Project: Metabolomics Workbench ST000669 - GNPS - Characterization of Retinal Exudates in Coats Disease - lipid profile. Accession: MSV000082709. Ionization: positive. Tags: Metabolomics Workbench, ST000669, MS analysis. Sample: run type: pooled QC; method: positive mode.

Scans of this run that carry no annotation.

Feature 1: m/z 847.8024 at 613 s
Ion m/z & I(rel) \\
574.491 & 999 \\
550.491 & 975 \\
576.506 & 699 \\
548.476 & 568 \\
549.488 & 550 \\
602.522 & 541 \\
573.488 & 480 \\
575.503 & 321 \\
547.472 & 292 \\
830.730 & 267 \\
552.507 & 256 \\
601.519 & 166 \\
551.503 & 132 \\
578.523 & 74 \\
812.721 & 68 \\
604.541 & 44 \\
313.274 & 37 \\
263.237 & 35 \\
577.519 & 29 \\
845.048 & 27 \\
261.222 & 27 \\
264.241 & 21 \\

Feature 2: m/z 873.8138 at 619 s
Ion m/z & I(rel) \\
576.504 & 999 \\
600.505 & 850 \\
575.502 & 612 \\
856.745 & 557 \\
599.503 & 409 \\
574.491 & 377 \\
602.522 & 270 \\
578.522 & 249 \\
573.487 & 197 \\
552.506 & 156 \\
577.518 & 131 \\
601.518 & 119 \\
551.503 & 91 \\
838.737 & 71 \\
263.237 & 43 \\
313.274 & 42 \\
261.221 & 33 \\
870.978 & 30 \\
314.277 & 24 \\
604.534 & 23 \\

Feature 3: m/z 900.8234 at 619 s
Ion m/z & I(rel) \\
601.512 & 999 \\
603.525 & 828 \\
883.764 & 749 \\
602.521 & 645 \\
600.506 & 568 \\
578.521 & 526 \\
579.524 & 496 \\
627.524 & 260 \\
577.514 & 249 \\
599.500 & 196 \\
626.521 & 190 \\
605.539 & 165 \\
604.535 & 138 \\
576.503 & 97 \\
865.754 & 78 \\
339.288 & 50 \\
625.515 & 48 \\
287.236 & 47 \\
340.292 & 45 \\
288.240 & 45 \\
897.907 & 39 \\
575.502 & 38 \\

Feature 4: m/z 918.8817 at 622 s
Ion m/z & I(rel) \\
613.893 & 999 \\
614.896 & 482 \\
88.113 & 366 \\
612.886 & 74 \\
615.899 & 22 \\

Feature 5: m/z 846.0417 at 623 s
Ion m/z & I(rel) \\
758.572 & 999 \\
547.472 & 735 \\
573.491 & 721 \\
575.512 & 471 \\
184.073 & 426 \\
758.534 & 360 \\
573.511 & 313 \\
549.484 & 276 \\
551.512 & 246 \\
829.703 & 75 \\
829.732 & 75 \\
261.223 & 63 \\
573.456 & 63 \\
550.487 & 61 \\

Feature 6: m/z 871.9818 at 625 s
Ion m/z & I(rel) \\
599.503 & 999 \\
575.506 & 811 \\
573.491 & 379 \\
577.511 & 312 \\
784.600 & 219 \\
855.760 & 190 \\
551.494 & 184 \\
855.729 & 159 \\
854.717 & 159 \\
577.529 & 148 \\
576.503 & 116 \\
574.480 & 108 \\
574.575 & 101 \\
572.595 & 101 \\
549.490 & 92 \\
263.226 & 78 \\
184.075 & 75 \\
813.607 & 69 \\
601.511 & 59 \\
784.576 & 51 \\
265.251 & 49 \\
601.488 & 44 \\

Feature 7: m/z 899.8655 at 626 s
Ion m/z & I(rel) \\
602.523 & 999 \\
600.507 & 955 \\
882.761 & 749 \\
601.518 & 604 \\
578.522 & 598 \\
599.505 & 479 \\
577.519 & 349 \\
626.522 & 340 \\
604.538 & 303 \\
603.533 & 215 \\
576.502 & 180 \\
625.513 & 162 \\
575.503 & 88 \\
864.750 & 88 \\
598.491 & 67 \\
339.290 & 63 \\
552.505 & 62 \\
287.237 & 59 \\
313.275 & 48 \\
551.504 & 40 \\
597.484 & 35 \\
203.180 & 34 \\

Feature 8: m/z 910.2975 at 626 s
Ion m/z & I(rel) \\
910.299 & 999 \\
606.848 & 177 \\
607.855 & 170 \\
605.841 & 150 \\
608.859 & 148 \\
609.867 & 131 \\
610.877 & 78 \\
611.882 & 57 \\
612.882 & 29 \\
600.517 & 11 \\
604.830 & 10 \\
892.853 & 9 \\
589.522 & 8 \\
601.518 & 8 \\
613.881 & 8 \\
602.546 & 8 \\
602.520 & 7 \\

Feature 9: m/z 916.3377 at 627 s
Ion m/z & I(rel) \\
916.335 & 999 \\
611.878 & 615 \\
612.884 & 547 \\
613.890 & 216 \\
610.873 & 58 \\
614.894 & 24 \\

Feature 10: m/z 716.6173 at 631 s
Ion m/z & I(rel) \\
370.354 & 999 \\
716.619 & 619 \\
371.358 & 582 \\
369.350 & 547 \\
395.369 & 53 \\
699.590 & 45 \\
147.117 & 32 \\
161.132 & 30 \\
397.387 & 24 \\
176.153 & 23 \\
288.276 & 23 \\
162.136 & 21 \\
175.151 & 21 \\
287.274 & 20 \\

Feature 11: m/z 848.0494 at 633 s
Ion m/z & I(rel) \\
575.505 & 999 \\
551.499 & 704 \\
549.492 & 235 \\
577.509 & 155 \\
603.538 & 99 \\
547.480 & 87 \\
573.477 & 72 \\
760.556 & 64 \\
549.463 & 64 \\
574.482 & 37 \\
550.499 & 36 \\
576.478 & 30 \\
184.078 & 30 \\
760.576 & 26 \\
575.552 & 22 \\
313.276 & 22 \\
523.465 & 21 \\

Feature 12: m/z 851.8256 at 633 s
Ion m/z & I(rel) \\
578.520 & 999 \\
552.505 & 663 \\
577.518 & 610 \\
551.503 & 413 \\
550.491 & 68 \\
606.555 & 41 \\
549.490 & 37 \\
580.536 & 31 \\
834.761 & 27 \\

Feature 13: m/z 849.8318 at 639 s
Ion m/z & I(rel) \\
576.505 & 999 \\
550.489 & 669 \\
575.501 & 591 \\
551.499 & 538 \\
552.508 & 493 \\
577.519 & 387 \\
549.486 & 332 \\
578.522 & 291 \\
369.348 & 204 \\
604.537 & 114 \\
832.722 & 64 \\
603.519 & 62 \\
847.062 & 37 \\
184.073 & 30 \\
604.483 & 25 \\
590.525 & 25 \\

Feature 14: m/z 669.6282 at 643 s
Ion m/z & I(rel) \\
371.359 & 999 \\
370.355 & 828 \\
669.626 & 551 \\
372.362 & 435 \\
369.351 & 218 \\
162.136 & 30 \\
147.117 & 29 \\
161.133 & 27 \\
148.121 & 26 \\

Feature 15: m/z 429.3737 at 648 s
Ion m/z & I(rel) \\
165.090 & 999 \\
177.086 & 453 \\
233.153 & 346 \\
205.127 & 325 \\
191.112 & 157 \\
205.112 & 81 \\
163.113 & 72 \\
149.096 & 69 \\

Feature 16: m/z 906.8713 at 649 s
Ion m/z & I(rel) \\
607.557 & 999 \\
605.543 & 842 \\
606.553 & 835 \\
604.538 & 564 \\
633.577 & 172 \\
603.535 & 158 \\
577.518 & 156 \\
609.573 & 78 \\
632.569 & 67 \\
608.570 & 62 \\
579.525 & 61 \\
889.811 & 59 \\
578.522 & 51 \\

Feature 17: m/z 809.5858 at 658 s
Ion m/z & I(rel) \\
749.574 & 999 \\
809.593 & 676 \\
369.351 & 405 \\
381.232 & 125 \\
321.210 & 114 \\
767.582 & 88 \\
750.577 & 48 \\
184.074 & 47 \\
339.218 & 24 \\

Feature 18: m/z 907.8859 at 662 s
Ion m/z & I(rel) \\
606.553 & 999 \\
608.569 & 560 \\
605.550 & 513 \\
607.566 & 295 \\
634.585 & 164 \\
578.522 & 118 \\
577.518 & 70 \\
633.583 & 69 \\
580.539 & 27 \\

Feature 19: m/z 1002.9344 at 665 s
Ion m/z & I(rel) \\
1002.936 & 999 \\
88.112 & 131 \\
633.582 & 74 \\
635.594 & 30 \\
943.815 & 26 \\
352.345 & 24 \\
732.563 & 19 \\
967.972 & 15 \\
985.917 & 13 \\
603.556 & 13 \\
659.580 & 11 \\
605.555 & 10 \\
603.515 & 10 \\
882.498 & 8 \\
985.830 & 7 \\
114.092 & 6 \\

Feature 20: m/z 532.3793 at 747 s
Ion m/z & I(rel) \\
515.412 & 999 \\
329.214 & 379 \\
143.016 & 349 \\
161.027 & 35 \\
413.290 & 35 \\
115.021 & 35 \\
55.020 & 34 \\
347.226 & 21 \\
89.006 & 21 \\

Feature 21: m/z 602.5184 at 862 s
Ion m/z & I(rel) \\
602.512 & 999 \\
88.113 & 657 \\
212.118 & 400 \\
525.219 & 59 \\
483.368 & 49 \\
537.253 & 27 \\
427.306 & 24 \\
555.264 & 16 \\
483.344 & 15 \\
455.333 & 15 \\
413.271 & 14 \\
